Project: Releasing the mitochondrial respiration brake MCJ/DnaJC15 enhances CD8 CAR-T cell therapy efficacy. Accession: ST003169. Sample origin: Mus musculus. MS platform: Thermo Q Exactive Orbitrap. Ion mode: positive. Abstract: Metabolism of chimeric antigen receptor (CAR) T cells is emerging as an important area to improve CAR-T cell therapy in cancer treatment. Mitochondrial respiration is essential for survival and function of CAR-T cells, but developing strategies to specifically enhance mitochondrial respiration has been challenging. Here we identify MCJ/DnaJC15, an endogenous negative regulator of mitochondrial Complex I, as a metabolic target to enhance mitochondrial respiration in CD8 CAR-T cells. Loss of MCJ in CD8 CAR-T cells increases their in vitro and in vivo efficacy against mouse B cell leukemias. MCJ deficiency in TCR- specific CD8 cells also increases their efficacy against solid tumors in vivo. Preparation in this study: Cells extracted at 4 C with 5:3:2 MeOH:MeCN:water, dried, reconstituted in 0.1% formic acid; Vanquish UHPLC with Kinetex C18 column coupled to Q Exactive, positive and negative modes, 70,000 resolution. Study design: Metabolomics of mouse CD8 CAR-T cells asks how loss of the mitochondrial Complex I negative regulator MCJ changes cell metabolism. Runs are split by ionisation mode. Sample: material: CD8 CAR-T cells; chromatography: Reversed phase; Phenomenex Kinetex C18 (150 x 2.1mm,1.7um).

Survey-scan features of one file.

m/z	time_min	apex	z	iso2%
82.537	0.62	5.1e6	-	-
150.014	0.62	5.1e6	-	-
125.986	0.62	5.0e6	-	-
199.990	0.62	4.8e6	-	-
209.974	0.62	3.8e6	-	-
181.979	0.62	2.7e6	-	-
70.013	0.62	2.6e6	-	-
227.985	0.62	2.4e6	-	-
73.532	0.62	2.2e6	-	-
213.978	0.62	2.0e6	-	-
79.018	0.62	1.9e6	-	-
167.013	0.62	1.8e6	-	-
211.466	0.62	1.7e6	-	-
246.938	0.62	1.7e6	-	-
122.019	0.62	1.6e6	-	-
243.968	0.62	1.4e6	-	-
199.981	0.62	1.4e6	-	-
287.932	0.62	1.4e6	-	-
94.045	0.62	1.3e6	-	-
99.531	0.62	1.3e6	-	-
334.431	0.62	1.3e6	-	-
151.035	0.62	1.2e6	-	-
231.971	0.62	2.0e6	-	-
224.956	0.63	1.0e7	-	-
216.948	0.63	2.7e6	-	-
196.961	0.63	2.8e7	-	-
304.941	0.63	3.9e6	-	-
332.936	0.63	3.8e6	-	-
264.949	0.63	1.7e6	-	-
468.911	0.64	1.7e6	-	-
508.905	0.64	1.2e6	-	-
226.951	0.64	5.3e7	1	1
158.964	0.64	1.4e7	-	-
362.926	0.64	9.5e6	-	-
430.914	0.64	7.8e6	1	-
420.885	0.64	6.0e6	1	30
294.939	0.64	5.0e6	-	-
242.925	0.64	4.8e6	-	-
498.901	0.64	4.4e6	-	-
488.873	0.64	4.2e6	-	-
